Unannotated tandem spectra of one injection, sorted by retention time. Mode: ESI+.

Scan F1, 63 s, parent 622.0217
mz:622.029 ab:1000
mz:558.017 ab:59
mz:541.007 ab:19
mz:540.006 ab:148
mz:478.978 ab:12
mz:477.989 ab:57
mz:475.994 ab:49
mz:457.981 ab:11
mz:455.986 ab:27
mz:415.974 ab:20
mz:413.976 ab:42
mz:394.973 ab:11
mz:393.971 ab:47
mz:373.961 ab:17
mz:371.965 ab:16
mz:353.953 ab:14
mz:351.963 ab:17
mz:349.979 ab:12
mz:331.952 ab:22
mz:329.962 ab:13
mz:311.946 ab:15
mz:291.941 ab:19
mz:290.932 ab:14
mz:289.946 ab:26
mz:287.950 ab:24
mz:269.935 ab:29
mz:267.946 ab:11
mz:248.921 ab:11
mz:245.939 ab:10

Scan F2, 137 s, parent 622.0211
mz:559.018 ab:59
mz:558.016 ab:371
mz:541.011 ab:118
mz:540.007 ab:1000
mz:478.987 ab:80
mz:477.990 ab:391
mz:475.995 ab:295
mz:457.983 ab:83
mz:455.984 ab:199
mz:416.962 ab:55
mz:415.973 ab:190
mz:413.978 ab:204
mz:395.965 ab:95
mz:393.970 ab:325
mz:373.966 ab:60
mz:351.968 ab:151
mz:349.965 ab:73
mz:333.954 ab:66
mz:331.960 ab:164
mz:329.959 ab:87
mz:291.938 ab:62
mz:290.932 ab:55
mz:289.942 ab:125
mz:287.950 ab:116
mz:269.943 ab:87
mz:267.944 ab:54
mz:247.936 ab:60
mz:245.938 ab:90
mz:189.097 ab:70
mz:136.073 ab:57

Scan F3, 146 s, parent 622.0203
mz:558.020 ab:277
mz:541.011 ab:104
mz:540.008 ab:1000
mz:478.982 ab:65
mz:477.988 ab:377
mz:475.997 ab:250
mz:457.983 ab:64
mz:455.988 ab:193
mz:415.976 ab:157
mz:413.978 ab:166
mz:395.970 ab:75
mz:393.972 ab:213
mz:373.965 ab:88
mz:353.955 ab:68
mz:351.961 ab:125
mz:333.949 ab:61
mz:331.955 ab:173
mz:329.962 ab:101
mz:291.944 ab:99
mz:290.928 ab:98
mz:289.951 ab:89
mz:287.948 ab:90
mz:274.933 ab:72
mz:269.939 ab:78
mz:247.932 ab:131
mz:245.937 ab:71
mz:171.079 ab:69

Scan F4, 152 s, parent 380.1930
mz:377.181 ab:37
mz:376.181 ab:60
mz:375.182 ab:350
mz:358.155 ab:38
mz:316.182 ab:96
mz:315.178 ab:610
mz:273.139 ab:159
mz:272.138 ab:1000
mz:256.120 ab:35
mz:255.113 ab:206
mz:228.120 ab:52
mz:227.114 ab:125
mz:213.088 ab:146
mz:212.105 ab:47
mz:211.147 ab:41
mz:200.151 ab:155
mz:195.082 ab:53
mz:183.129 ab:168
mz:157.109 ab:39
mz:155.082 ab:45
mz:147.077 ab:79
mz:141.076 ab:35
mz:136.076 ab:34
mz:130.052 ab:144
mz:112.089 ab:53

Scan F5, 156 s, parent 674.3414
mz:504.244 ab:65
mz:407.194 ab:49
mz:268.167 ab:39
mz:261.127 ab:60
mz:245.133 ab:104
mz:244.131 ab:1000
mz:233.130 ab:110
mz:227.104 ab:34
mz:147.078 ab:70

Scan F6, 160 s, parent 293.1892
mz:228.121 ab:65
mz:226.120 ab:94
mz:203.108 ab:68
mz:202.109 ab:1000
mz:146.056 ab:44
mz:145.051 ab:412
mz:136.079 ab:56
mz:123.116 ab:98
mz:102.092 ab:272
mz:101.025 ab:60
mz:99.042 ab:42

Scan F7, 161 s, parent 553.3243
mz:310.213 ab:33
mz:245.134 ab:106
mz:244.132 ab:1000
mz:227.105 ab:52
mz:212.148 ab:31
mz:211.146 ab:221
mz:183.150 ab:89
mz:147.078 ab:125

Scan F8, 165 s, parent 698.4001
mz:529.304 ab:89
mz:528.302 ab:330
mz:510.291 ab:95
mz:483.296 ab:35
mz:482.300 ab:85
mz:454.300 ab:51
mz:384.230 ab:43
mz:383.230 ab:146
mz:381.249 ab:55
mz:365.219 ab:74
mz:339.202 ab:53
mz:319.171 ab:77
mz:318.167 ab:461
mz:313.195 ab:208
mz:312.193 ab:1000
mz:300.156 ab:55
mz:295.185 ab:33
mz:294.182 ab:156
mz:284.195 ab:45
mz:269.164 ab:39
mz:268.167 ab:259
mz:228.169 ab:36
mz:218.120 ab:56
mz:217.120 ab:566
mz:215.140 ab:84
mz:212.149 ab:85
mz:211.145 ab:537
mz:199.107 ab:93
mz:183.150 ab:294
mz:171.112 ab:55
mz:155.085 ab:44
mz:143.119 ab:54

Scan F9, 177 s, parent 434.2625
mz:428.290 ab:183
mz:412.261 ab:86
mz:369.253 ab:151
mz:353.222 ab:195
mz:325.221 ab:58
mz:315.203 ab:274
mz:297.194 ab:273
mz:296.160 ab:87
mz:295.173 ab:83
mz:287.201 ab:64
mz:270.181 ab:137
mz:267.176 ab:70
mz:263.139 ab:150
mz:256.167 ab:120
mz:254.151 ab:101
mz:253.162 ab:88
mz:247.110 ab:205
mz:245.133 ab:177
mz:244.132 ab:1000
mz:238.157 ab:81
mz:227.105 ab:227
mz:226.128 ab:73
mz:217.134 ab:203
mz:216.135 ab:366
mz:211.150 ab:103
mz:210.163 ab:79
mz:198.130 ab:108
mz:183.149 ab:58
mz:181.127 ab:65
mz:169.125 ab:96
mz:147.079 ab:324
mz:141.104 ab:80
mz:130.052 ab:125
mz:129.104 ab:393
mz:120.082 ab:79
mz:116.071 ab:60

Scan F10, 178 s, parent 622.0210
mz:622.030 ab:1000
mz:558.022 ab:56
mz:541.009 ab:21
mz:540.006 ab:138
mz:478.983 ab:8
mz:477.988 ab:53
mz:477.003 ab:8
mz:475.994 ab:33
mz:457.984 ab:22
mz:455.988 ab:26
mz:415.972 ab:24
mz:413.981 ab:21
mz:395.970 ab:13
mz:393.972 ab:38
mz:373.968 ab:8
mz:353.954 ab:8
mz:351.962 ab:20
mz:333.953 ab:10
mz:331.958 ab:27
mz:329.960 ab:17
mz:311.944 ab:11
mz:309.958 ab:9
mz:291.943 ab:8
mz:290.932 ab:18
mz:289.947 ab:20
mz:287.947 ab:14
mz:286.146 ab:8
mz:274.939 ab:10
mz:269.943 ab:14
mz:247.930 ab:10
mz:245.131 ab:12
mz:244.130 ab:9
mz:226.128 ab:9
mz:206.969 ab:15
mz:171.079 ab:17
mz:129.103 ab:9

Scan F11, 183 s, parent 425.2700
mz:312.194 ab:69
mz:310.214 ab:64
mz:215.142 ab:91
mz:212.148 ab:153
mz:211.147 ab:1000
mz:198.134 ab:43
mz:197.130 ab:441
mz:184.154 ab:51
mz:183.150 ab:400
mz:170.137 ab:59
mz:169.135 ab:585
mz:120.085 ab:35
mz:116.072 ab:109
mz:114.092 ab:42
mz:98.060 ab:34

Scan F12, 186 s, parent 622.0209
mz:558.019 ab:307
mz:541.012 ab:128
mz:540.008 ab:1000
mz:493.996 ab:46
mz:478.988 ab:58
mz:477.988 ab:377
mz:475.995 ab:248
mz:457.980 ab:52
mz:455.988 ab:171
mz:415.976 ab:90
mz:413.975 ab:171
mz:393.971 ab:206
mz:373.972 ab:54
mz:371.971 ab:47
mz:353.956 ab:90
mz:352.952 ab:65
mz:351.962 ab:144
mz:333.952 ab:59
mz:331.955 ab:122
mz:329.957 ab:68
mz:311.948 ab:62
mz:309.952 ab:75
mz:292.933 ab:46
mz:290.930 ab:77
mz:289.942 ab:85
mz:288.933 ab:51
mz:287.951 ab:52
mz:269.938 ab:59
mz:246.928 ab:45
mz:245.936 ab:76
mz:226.126 ab:58
mz:211.142 ab:50
mz:183.152 ab:74
mz:155.085 ab:107
mz:129.102 ab:51
mz:127.082 ab:49

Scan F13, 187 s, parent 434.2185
mz:419.211 ab:88
mz:382.181 ab:115
mz:379.243 ab:137
mz:364.176 ab:94
mz:355.164 ab:192
mz:351.251 ab:159
mz:337.153 ab:196
mz:334.222 ab:77
mz:319.140 ab:85
mz:302.156 ab:149
mz:289.163 ab:107
mz:264.141 ab:206
mz:263.140 ab:1000
mz:251.151 ab:320
mz:245.132 ab:94
mz:244.133 ab:126
mz:235.124 ab:244
mz:234.131 ab:204
mz:233.141 ab:94
mz:226.121 ab:336
mz:223.154 ab:210
mz:221.140 ab:203
mz:217.136 ab:181
mz:209.093 ab:157
mz:207.150 ab:189
mz:202.111 ab:143
mz:188.073 ab:76
mz:181.065 ab:120
mz:176.119 ab:289
mz:173.126 ab:127
mz:166.066 ab:211
mz:141.101 ab:78
mz:130.105 ab:71
mz:129.104 ab:654
mz:120.082 ab:221
mz:110.072 ab:805

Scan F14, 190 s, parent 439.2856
mz:327.212 ab:111
mz:326.209 ab:746
mz:230.160 ab:114
mz:229.156 ab:1000
mz:212.147 ab:31
mz:211.146 ab:247
mz:183.150 ab:190
mz:126.056 ab:42
mz:98.059 ab:34

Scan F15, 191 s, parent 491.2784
mz:236.148 ab:31
mz:235.146 ab:184
mz:230.159 ab:126
mz:229.156 ab:1000
mz:136.077 ab:218

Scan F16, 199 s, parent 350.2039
mz:324.222 ab:74
mz:245.149 ab:49
mz:242.138 ab:48
mz:228.124 ab:59
mz:227.140 ab:68
mz:216.126 ab:369
mz:203.112 ab:117
mz:202.109 ab:1000
mz:159.065 ab:136
mz:156.104 ab:84
mz:145.050 ab:409
mz:143.095 ab:297
mz:123.120 ab:100
mz:120.082 ab:137
mz:115.045 ab:54
mz:102.091 ab:52
mz:99.044 ab:73

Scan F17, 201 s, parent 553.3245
mz:327.212 ab:234
mz:326.208 ab:1000
mz:230.161 ab:139
mz:229.156 ab:956
mz:228.133 ab:67
mz:211.147 ab:43
mz:200.142 ab:209
mz:183.119 ab:43
mz:155.117 ab:35

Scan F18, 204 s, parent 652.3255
mz:539.253 ab:32
mz:442.196 ab:85
mz:374.208 ab:104
mz:305.154 ab:44
mz:280.139 ab:151
mz:279.136 ab:1000
mz:277.157 ab:36
mz:261.125 ab:94
mz:233.130 ab:150
mz:230.156 ab:30
mz:229.154 ab:170
mz:212.148 ab:43
mz:211.147 ab:288
mz:183.151 ab:138
mz:178.090 ab:33
mz:136.077 ab:71

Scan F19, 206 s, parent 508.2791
mz:484.297 ab:40
mz:366.221 ab:39
mz:365.216 ab:137
mz:338.227 ab:56
mz:337.224 ab:311
mz:304.699 ab:57
mz:302.168 ab:51
mz:268.163 ab:30
mz:261.128 ab:77
mz:252.137 ab:124
mz:250.162 ab:40
mz:249.161 ab:185
mz:245.140 ab:67
mz:244.168 ab:237
mz:240.176 ab:81
mz:233.130 ab:53
mz:230.159 ab:198
mz:229.156 ab:1000
mz:226.156 ab:54
mz:218.141 ab:43
mz:217.136 ab:201
mz:183.150 ab:173
mz:171.078 ab:31
mz:155.083 ab:195
mz:147.115 ab:60
mz:137.081 ab:41
mz:136.077 ab:385
mz:130.089 ab:36
mz:129.103 ab:33
mz:120.083 ab:59

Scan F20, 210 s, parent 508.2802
mz:484.292 ab:114
mz:454.297 ab:68
mz:434.275 ab:59
mz:408.191 ab:53
mz:399.204 ab:117
mz:366.223 ab:139
mz:365.219 ab:537
mz:338.227 ab:205
mz:337.225 ab:1000
mz:305.197 ab:59
mz:304.693 ab:117
mz:302.162 ab:75
mz:284.138 ab:49
mz:268.166 ab:59
mz:261.126 ab:156
mz:253.138 ab:66
mz:252.135 ab:480
mz:245.136 ab:222
mz:244.168 ab:876
mz:240.172 ab:302
mz:233.130 ab:232
mz:229.156 ab:189
mz:226.157 ab:225
mz:218.139 ab:125
mz:217.135 ab:667
mz:211.146 ab:84
mz:184.154 ab:51
mz:183.151 ab:378
mz:155.083 ab:637
mz:147.113 ab:106
mz:137.081 ab:58
mz:136.077 ab:432
mz:129.103 ab:80
mz:127.090 ab:68
mz:120.082 ab:175
mz:119.050 ab:72

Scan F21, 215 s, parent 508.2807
mz:484.290 ab:111
mz:454.300 ab:80
mz:434.274 ab:47
mz:408.193 ab:44
mz:399.202 ab:83
mz:371.205 ab:44
mz:366.220 ab:80
mz:365.220 ab:478
mz:338.227 ab:223
mz:337.224 ab:1000
mz:305.199 ab:54
mz:304.693 ab:124
mz:302.158 ab:98
mz:301.191 ab:68
mz:268.166 ab:62
mz:261.124 ab:235
mz:253.139 ab:55
mz:252.135 ab:394
mz:245.138 ab:247
mz:244.167 ab:814
mz:240.171 ab:128
mz:233.129 ab:306
mz:229.155 ab:49
mz:226.155 ab:163
mz:218.134 ab:100
mz:217.136 ab:645
mz:211.146 ab:65
mz:184.154 ab:64
mz:183.150 ab:367
mz:155.083 ab:483
mz:147.115 ab:150
mz:136.076 ab:324
mz:130.090 ab:69
mz:127.087 ab:73
mz:120.081 ab:148
mz:119.050 ab:64

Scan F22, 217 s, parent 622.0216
mz:622.030 ab:1000
mz:558.019 ab:45
mz:541.006 ab:22
mz:540.007 ab:163
mz:495.997 ab:10
mz:478.988 ab:9
mz:477.989 ab:56
mz:475.994 ab:36
mz:457.985 ab:15
mz:455.989 ab:37
mz:415.973 ab:21
mz:413.977 ab:23
mz:395.965 ab:11
mz:393.971 ab:35
mz:373.966 ab:10
mz:351.962 ab:15
mz:349.964 ab:17
mz:333.951 ab:12
mz:331.956 ab:30
mz:329.960 ab:17
mz:327.204 ab:15
mz:326.208 ab:91
mz:311.954 ab:11
mz:309.955 ab:11
mz:291.942 ab:14
mz:290.924 ab:12
mz:289.943 ab:21
mz:287.952 ab:15
mz:274.937 ab:18
mz:267.942 ab:14
mz:247.929 ab:10
mz:244.137 ab:11
mz:229.157 ab:55
mz:227.926 ab:12
mz:197.132 ab:9
mz:183.144 ab:9

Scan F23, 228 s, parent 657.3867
mz:361.196 ab:195
mz:360.193 ab:1000
mz:296.198 ab:33
mz:264.144 ab:88
mz:263.141 ab:553
mz:199.146 ab:133
mz:197.129 ab:49
mz:171.151 ab:95

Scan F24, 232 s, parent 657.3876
mz:459.258 ab:32
mz:361.197 ab:189
mz:360.192 ab:1000
mz:264.143 ab:76
mz:263.141 ab:483
mz:199.146 ab:109
mz:171.150 ab:52

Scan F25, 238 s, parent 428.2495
mz:398.248 ab:118
mz:397.246 ab:484
mz:395.258 ab:75
mz:379.239 ab:71
mz:370.249 ab:49
mz:369.249 ab:142
mz:367.267 ab:54
mz:360.196 ab:66
mz:299.183 ab:184
mz:298.179 ab:1000
mz:297.201 ab:46
mz:296.198 ab:409
mz:285.187 ab:124
mz:284.685 ab:179
mz:281.168 ab:49
mz:280.167 ab:205
mz:279.168 ab:49
mz:264.142 ab:46
mz:263.141 ab:373
mz:254.150 ab:59
mz:236.141 ab:86
mz:202.109 ab:303
mz:200.113 ab:58
mz:199.109 ab:551
mz:198.135 ab:81
mz:197.130 ab:442
mz:185.132 ab:45
mz:184.133 ab:158
mz:181.102 ab:62
mz:172.115 ab:57
mz:171.114 ab:310
mz:169.136 ab:232
mz:153.104 ab:51
mz:145.051 ab:43
mz:143.094 ab:43
mz:123.118 ab:43

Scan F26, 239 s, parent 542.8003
mz:397.238 ab:87
mz:395.263 ab:45
mz:369.251 ab:39
mz:361.196 ab:132
mz:360.192 ab:474
mz:331.162 ab:122
mz:314.147 ab:33
mz:313.152 ab:49
mz:311.159 ab:32
mz:298.177 ab:174
mz:297.200 ab:46
mz:296.197 ab:279
mz:280.165 ab:65
mz:268.202 ab:46
mz:266.113 ab:41
mz:264.142 ab:180
mz:263.139 ab:1000
mz:245.129 ab:37
mz:240.133 ab:31
mz:230.116 ab:231
mz:226.154 ab:61
mz:217.135 ab:43
mz:213.092 ab:49
mz:202.119 ab:43
mz:199.113 ab:51
mz:198.129 ab:46
mz:197.129 ab:326
mz:195.092 ab:44
mz:181.096 ab:48
mz:169.135 ab:221
mz:136.077 ab:40
mz:129.101 ab:34
mz:120.085 ab:33
mz:119.082 ab:74

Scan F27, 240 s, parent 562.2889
mz:537.289 ab:95
mz:536.285 ab:174
mz:518.272 ab:67
mz:489.233 ab:60
mz:449.232 ab:73
mz:417.210 ab:48
mz:390.224 ab:91
mz:389.216 ab:126
mz:373.224 ab:187
mz:371.206 ab:105
mz:361.219 ab:88
mz:360.192 ab:54
mz:355.209 ab:118
mz:353.213 ab:54
mz:352.716 ab:69
mz:326.174 ab:307
mz:320.160 ab:54
mz:317.171 ab:90
mz:303.178 ab:125
mz:292.166 ab:81
mz:274.153 ab:98
mz:264.145 ab:196
mz:263.139 ab:1000
mz:245.133 ab:103
mz:244.139 ab:88
mz:229.125 ab:49
mz:226.155 ab:468
mz:217.132 ab:215
mz:209.091 ab:142
mz:197.130 ab:123
mz:181.100 ab:57
mz:169.134 ab:93
mz:166.085 ab:69
mz:136.074 ab:63
mz:129.103 ab:156
mz:120.082 ab:208

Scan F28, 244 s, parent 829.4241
mz:674.343 ab:43
mz:673.338 ab:111
mz:645.345 ab:62
mz:644.340 ab:44
mz:531.258 ab:71
mz:527.272 ab:38
mz:526.271 ab:109
mz:488.253 ab:41
mz:436.251 ab:54
mz:435.206 ab:47
mz:434.204 ab:203
mz:406.210 ab:84
mz:395.228 ab:95
mz:367.235 ab:35
mz:342.187 ab:139
mz:341.185 ab:1000
mz:323.174 ab:84
mz:296.163 ab:44
mz:245.133 ab:66
mz:244.131 ab:378
mz:226.121 ab:212
mz:209.095 ab:91
mz:198.125 ab:60
mz:181.099 ab:44
mz:147.077 ab:44
mz:115.088 ab:48

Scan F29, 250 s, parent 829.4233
mz:674.342 ab:41
mz:673.341 ab:104
mz:645.342 ab:50
mz:644.343 ab:33
mz:531.254 ab:73
mz:527.272 ab:31
mz:526.269 ab:107
mz:488.251 ab:37
mz:436.249 ab:65
mz:435.204 ab:53
mz:434.205 ab:223
mz:406.209 ab:86
mz:395.229 ab:92
mz:377.218 ab:36
mz:367.236 ab:42
mz:342.187 ab:150
mz:341.184 ab:1000
mz:323.173 ab:89
mz:296.164 ab:54
mz:278.151 ab:47
mz:263.140 ab:38
mz:245.132 ab:67
mz:244.131 ab:424
mz:226.121 ab:240
mz:209.092 ab:104
mz:198.126 ab:48
mz:181.096 ab:43
mz:147.077 ab:35
mz:115.086 ab:53

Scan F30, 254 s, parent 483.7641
mz:480.280 ab:43
mz:464.321 ab:55
mz:410.211 ab:74
mz:409.209 ab:318
mz:396.268 ab:101
mz:395.265 ab:379
mz:393.252 ab:191
mz:382.215 ab:68
mz:381.213 ab:278
mz:367.271 ab:155
mz:365.251 ab:78
mz:363.202 ab:42
mz:361.197 ab:80
mz:360.192 ab:449
mz:337.187 ab:54
mz:311.146 ab:52
mz:310.142 ab:313
mz:297.201 ab:171
mz:296.199 ab:892
mz:294.182 ab:147
mz:292.130 ab:210
mz:268.206 ab:48
mz:266.116 ab:90
mz:265.144 ab:53
mz:264.142 ab:229
mz:263.140 ab:1000
mz:198.134 ab:118
mz:197.130 ab:754
mz:195.107 ab:43
mz:185.092 ab:70
mz:184.140 ab:132
mz:171.148 ab:51
mz:170.135 ab:86
mz:169.135 ab:645
mz:140.072 ab:139
mz:120.081 ab:54

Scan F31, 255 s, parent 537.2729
mz:511.261 ab:79
mz:497.268 ab:92
mz:482.260 ab:59
mz:473.231 ab:58
mz:389.202 ab:186
mz:376.168 ab:78
mz:373.210 ab:64
mz:372.182 ab:58
mz:371.190 ab:166
mz:355.196 ab:58
mz:353.211 ab:63
mz:337.187 ab:102
mz:326.171 ab:233
mz:274.158 ab:62
mz:264.145 ab:169
mz:263.141 ab:1000
mz:261.117 ab:122
mz:258.145 ab:116
mz:246.137 ab:56
mz:245.128 ab:274
mz:241.124 ab:125
mz:240.137 ab:216
mz:233.108 ab:55
mz:227.155 ab:59
mz:226.155 ab:431
mz:217.133 ab:381
mz:215.122 ab:80
mz:213.124 ab:68
mz:209.094 ab:80
mz:197.131 ab:121
mz:195.116 ab:60
mz:181.107 ab:101
mz:169.136 ab:246
mz:136.075 ab:171
mz:129.104 ab:331
mz:120.081 ab:140

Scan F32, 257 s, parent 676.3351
mz:633.340 ab:43
mz:588.299 ab:46
mz:516.284 ab:36
mz:489.236 ab:33
mz:431.218 ab:34
mz:423.227 ab:32
mz:390.217 ab:36
mz:389.218 ab:117
mz:377.177 ab:57
mz:376.172 ab:165
mz:374.176 ab:47
mz:373.226 ab:43
mz:371.206 ab:42
mz:360.191 ab:54
mz:358.159 ab:35
mz:328.172 ab:36
mz:326.173 ab:95
mz:264.144 ab:215
mz:263.140 ab:1000
mz:261.130 ab:46
mz:245.128 ab:104
mz:229.105 ab:90
mz:227.116 ab:38
mz:226.155 ab:221
mz:217.135 ab:163
mz:210.099 ab:32
mz:209.094 ab:94
mz:201.107 ab:108
mz:197.129 ab:83
mz:181.099 ab:103
mz:169.135 ab:42
mz:166.087 ab:64
mz:129.103 ab:53
mz:120.082 ab:72
mz:104.054 ab:60

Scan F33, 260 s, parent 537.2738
mz:502.263 ab:98
mz:486.245 ab:61
mz:389.197 ab:205
mz:372.179 ab:86
mz:371.193 ab:120
mz:361.212 ab:61
mz:360.192 ab:77
mz:355.199 ab:87
mz:337.194 ab:64
mz:326.173 ab:186
mz:306.218 ab:128
mz:274.159 ab:66
mz:264.145 ab:249
mz:263.140 ab:1000
mz:261.118 ab:111
mz:258.147 ab:125
mz:246.130 ab:70
mz:245.130 ab:209
mz:241.119 ab:81
mz:240.137 ab:270
mz:233.124 ab:100
mz:227.157 ab:92
mz:226.156 ab:503
mz:218.139 ab:66
mz:217.135 ab:327
mz:215.124 ab:78
mz:213.124 ab:72
mz:209.094 ab:60
mz:197.128 ab:145
mz:195.113 ab:103
mz:181.106 ab:110
mz:169.136 ab:277
mz:166.088 ab:71
mz:136.077 ab:170
mz:129.103 ab:333
mz:120.081 ab:168

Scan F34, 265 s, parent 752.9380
mz:751.433 ab:32
mz:638.353 ab:43
mz:409.243 ab:44
mz:362.202 ab:30
mz:361.196 ab:198
mz:360.193 ab:1000
mz:308.199 ab:56
mz:264.144 ab:76
mz:263.141 ab:542
mz:211.146 ab:57
mz:197.128 ab:38
mz:183.150 ab:31

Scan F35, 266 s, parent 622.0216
mz:622.029 ab:1000
mz:559.032 ab:8
mz:558.015 ab:64
mz:541.010 ab:12
mz:540.007 ab:150
mz:478.992 ab:12
mz:477.989 ab:53
mz:475.994 ab:36
mz:457.980 ab:12
mz:455.985 ab:36
mz:415.973 ab:19
mz:414.963 ab:8
mz:413.974 ab:33
mz:393.970 ab:45
mz:391.973 ab:11
mz:353.959 ab:14
mz:351.962 ab:20
mz:331.953 ab:23
mz:329.956 ab:10
mz:311.948 ab:17
mz:309.957 ab:11
mz:291.940 ab:10
mz:290.934 ab:14
mz:289.944 ab:15
mz:287.948 ab:10
mz:285.952 ab:11
mz:274.932 ab:9
mz:269.940 ab:14
mz:267.946 ab:10
mz:247.934 ab:15
mz:212.918 ab:13
mz:125.992 ab:9

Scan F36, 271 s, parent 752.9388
mz:638.350 ab:48
mz:409.243 ab:41
mz:361.197 ab:195
mz:360.193 ab:1000
mz:308.199 ab:46
mz:264.144 ab:74
mz:263.141 ab:591
mz:211.145 ab:58
mz:197.128 ab:37
mz:183.149 ab:38

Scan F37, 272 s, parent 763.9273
mz:708.902 ab:33
mz:708.397 ab:95
mz:707.894 ab:164
mz:707.396 ab:164
mz:658.860 ab:51
mz:527.806 ab:37
mz:382.173 ab:71
mz:362.199 ab:37
mz:361.197 ab:304
mz:360.193 ab:1000
mz:308.199 ab:56
mz:264.143 ab:101
mz:263.141 ab:532
mz:212.150 ab:31
mz:211.147 ab:193
mz:197.130 ab:33
mz:195.114 ab:43
mz:183.151 ab:86

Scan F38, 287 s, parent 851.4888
mz:711.397 ab:80
mz:683.400 ab:73
mz:631.344 ab:54
mz:630.843 ab:73
mz:616.853 ab:73
mz:616.375 ab:53
mz:615.874 ab:78
mz:607.310 ab:94
mz:559.331 ab:49
mz:551.290 ab:66
mz:550.288 ab:252
mz:522.294 ab:46
mz:518.313 ab:53
mz:517.811 ab:62
mz:510.805 ab:63
mz:503.814 ab:46
mz:496.808 ab:45
mz:461.768 ab:53
mz:461.271 ab:109
mz:442.309 ab:74
mz:441.308 ab:245
mz:438.207 ab:214
mz:437.205 ab:1000
mz:410.214 ab:117
mz:409.210 ab:518
mz:367.235 ab:49
mz:339.140 ab:74
mz:338.136 ab:517
mz:324.230 ab:157
mz:310.210 ab:56
mz:232.175 ab:53
mz:231.173 ab:434
mz:211.146 ab:293
mz:197.129 ab:118
mz:183.151 ab:161
mz:169.135 ab:372

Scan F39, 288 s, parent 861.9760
mz:812.959 ab:176
mz:812.455 ab:167
mz:755.893 ab:94
mz:755.391 ab:172
mz:754.889 ab:229
mz:742.443 ab:171
mz:741.941 ab:149
mz:741.383 ab:125
mz:740.891 ab:201
mz:732.897 ab:102
mz:652.367 ab:92
mz:651.868 ab:123
mz:650.320 ab:159
mz:649.817 ab:257
mz:636.320 ab:97
mz:635.821 ab:121
mz:607.304 ab:200
mz:595.831 ab:91
mz:550.291 ab:221
mz:500.290 ab:316
mz:441.306 ab:294
mz:438.207 ab:318
mz:437.204 ab:1000
mz:424.216 ab:122
mz:410.212 ab:174
mz:409.209 ab:494
mz:339.140 ab:153
mz:338.136 ab:705
mz:324.231 ab:153
mz:310.211 ab:102
mz:241.087 ab:113
mz:231.174 ab:614
mz:211.147 ab:521
mz:197.128 ab:202
mz:183.150 ab:333
mz:169.135 ab:760

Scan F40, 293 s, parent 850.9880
mz:711.396 ab:71
mz:683.399 ab:76
mz:616.857 ab:75
mz:616.382 ab:49
mz:615.872 ab:76
mz:607.308 ab:89
mz:559.323 ab:54
mz:551.294 ab:65
mz:550.289 ab:277
mz:522.289 ab:60
mz:517.814 ab:76
mz:511.306 ab:48
mz:510.802 ab:61
mz:503.819 ab:55
mz:496.807 ab:52
mz:461.773 ab:48
mz:461.272 ab:101
mz:442.313 ab:66
mz:441.307 ab:299
mz:438.206 ab:262
mz:437.205 ab:1000
mz:410.219 ab:139
mz:409.210 ab:605
mz:393.226 ab:46
mz:367.233 ab:71
mz:339.141 ab:79
mz:338.135 ab:479
mz:324.231 ab:188
mz:310.211 ab:99
mz:232.172 ab:62
mz:231.172 ab:561
mz:211.146 ab:292
mz:197.129 ab:119
mz:183.151 ab:189
mz:170.136 ab:52
mz:169.134 ab:419

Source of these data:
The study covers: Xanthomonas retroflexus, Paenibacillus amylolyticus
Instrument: microTOF LC
This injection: extract: pooled methanol, butanol and ethyl acetate; time: 24 h; medium: 50% tryptic soy agar
Data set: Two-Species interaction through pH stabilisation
